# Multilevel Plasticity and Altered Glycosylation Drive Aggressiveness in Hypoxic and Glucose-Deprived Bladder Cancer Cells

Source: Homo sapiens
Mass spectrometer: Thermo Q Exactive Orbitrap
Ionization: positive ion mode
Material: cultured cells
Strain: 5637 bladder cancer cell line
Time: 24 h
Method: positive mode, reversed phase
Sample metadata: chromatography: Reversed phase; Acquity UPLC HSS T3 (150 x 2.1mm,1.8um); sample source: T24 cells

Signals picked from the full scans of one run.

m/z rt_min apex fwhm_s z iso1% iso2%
416.8487 15.56 1.4e5 5 - - -
105.4925 15.56 1.3e5 17 - - -
258.0648 15.56 1.3e5 11 - - -
214.0148 15.56 1.3e5 9 - - -
155.5047 15.56 1.2e5 6 - - -
195.0199 15.56 8.3e4 9 - - -
295.9310 15.56 7.9e4 6 - - -
110.0235 15.58 3.0e5 29 - - -
114.0174 15.58 2.8e5 7 - - -
99.5128 15.58 2.3e5 19 - - -
132.5366 15.58 2.3e5 27 - - -
158.9861 15.58 2.2e5 11 - - -
243.9215 15.58 2.1e5 11 - - -
338.8695 15.58 1.8e5 8 - - -
154.9957 15.58 1.8e5 34 - - -
196.0040 15.58 1.4e5 16 - - -
285.8578 15.58 1.3e5 5 - - -
236.9069 15.58 1.2e5 6 - - -
90.5076 15.58 1.1e5 9 - - -
155.0539 15.58 1.0e5 6 - - -
209.9460 15.58 9.8e4 8 - - -
462.1462 15.58 8.0e4 13 - - -
215.1253 15.60 3.0e5 14 - - -
241.0681 15.60 2.7e5 16 - - -
90.0087 15.60 2.6e5 7 - - -
149.9528 15.60 2.4e5 10 - - -
192.9764 15.60 2.2e5 10 - - -
162.9844 15.60 2.0e5 6 - - -
116.0021 15.60 1.8e5 23 - - -
327.8811 15.60 1.6e5 6 - - -
121.0399 15.60 1.6e5 9 - - -
125.9538 15.60 1.5e5 6 - - -
286.8545 15.60 1.5e5 7 - - -
115.0159 15.60 1.5e5 5 - - -
171.9849 15.60 1.4e5 7 - - -
164.9814 15.60 1.4e5 5 - - -
102.5096 15.60 1.4e5 5 - - -
269.9208 15.60 1.3e5 16 - - -
139.0501 15.60 1.1e5 8 - - -
151.9496 15.60 1.1e5 7 - - -
97.5343 15.60 8.2e4 16 - - -
91.0251 15.60 8.1e4 8 - - -
166.9908 15.62 3.0e5 11 - - -
196.0168 15.62 2.6e5 24 - - -
117.9598 15.62 2.2e5 17 - - -
123.9550 15.62 2.2e5 7 - - -
93.5044 15.62 1.9e5 9 - - -
299.9231 15.62 1.7e5 16 - - -
173.9976 15.62 1.7e5 32 - - -
92.5229 15.62 1.6e5 50 - - -
130.4920 15.62 1.6e5 10 - - -
83.5177 15.62 1.6e5 46 - - -
113.9688 15.62 1.5e5 5 - - -
98.5156 15.62 1.4e5 26 - - -
194.9750 15.62 1.4e5 12 - - -
417.8461 15.62 1.3e5 14 - - -
197.0372 15.62 1.1e5 12 - - -
225.1095 15.62 7.6e4 5 - - -
233.9666 15.65 2.9e5 14 - - -
104.0091 15.65 2.9e5 36 - - -
168.9667 15.65 2.7e5 6 - - -
232.9566 15.65 2.7e5 6 - - -
121.9664 15.65 2.6e5 14 - - -
103.9559 15.65 2.5e5 14 - - -
260.9514 15.65 2.3e5 9 - - -
249.9386 15.65 2.2e5 20 - - -
221.9439 15.65 2.2e5 16 - - -
156.0106 15.65 1.3e5 20 - - -
105.9542 15.65 1.2e5 9 - - -
123.9646 15.65 1.2e5 12 - - -
90.0064 15.65 1.2e5 28 - - -
298.9247 15.65 1.2e5 7 - - -
256.9403 15.65 1.0e5 6 - - -
235.9925 15.66 2.8e5 9 - - -
207.9977 15.66 2.7e5 6 - - -
136.5238 15.66 2.7e5 5 - - -
180.0027 15.66 2.5e5 6 - - -
155.0413 15.66 1.8e5 24 - - -
94.5473 15.66 1.6e5 20 - - -
208.9814 15.66 1.5e5 5 - - -
154.9831 15.66 1.5e5 10 - - -
330.8614 15.66 1.2e5 7 - - -
224.0116 15.66 1.2e5 21 - - -
202.9419 15.66 1.0e5 5 - - -
149.0296 15.66 1.0e5 17 - - -
126.9722 15.66 9.6e4 28 - - -
150.5212 15.69 2.8e5 7 - - -
113.9595 15.69 1.6e5 10 - - -
300.9504 15.69 1.5e5 11 - - -
245.0026 15.69 1.4e5 11 - - -
218.9144 15.69 1.3e5 9 - - -
142.9667 15.69 1.1e5 16 - - -
124.9564 15.69 8.3e4 7 - - -
154.4857 15.69 7.5e4 10 - - -
144.0367 15.71 3.4e5 19 - - -
224.9561 15.71 2.4e5 10 - - -
187.9985 15.71 1.3e5 12 - - -
216.9541 15.71 1.3e5 11 - - -
331.8956 15.71 1.3e5 11 - - -
258.8969 15.71 1.1e5 26 - - -
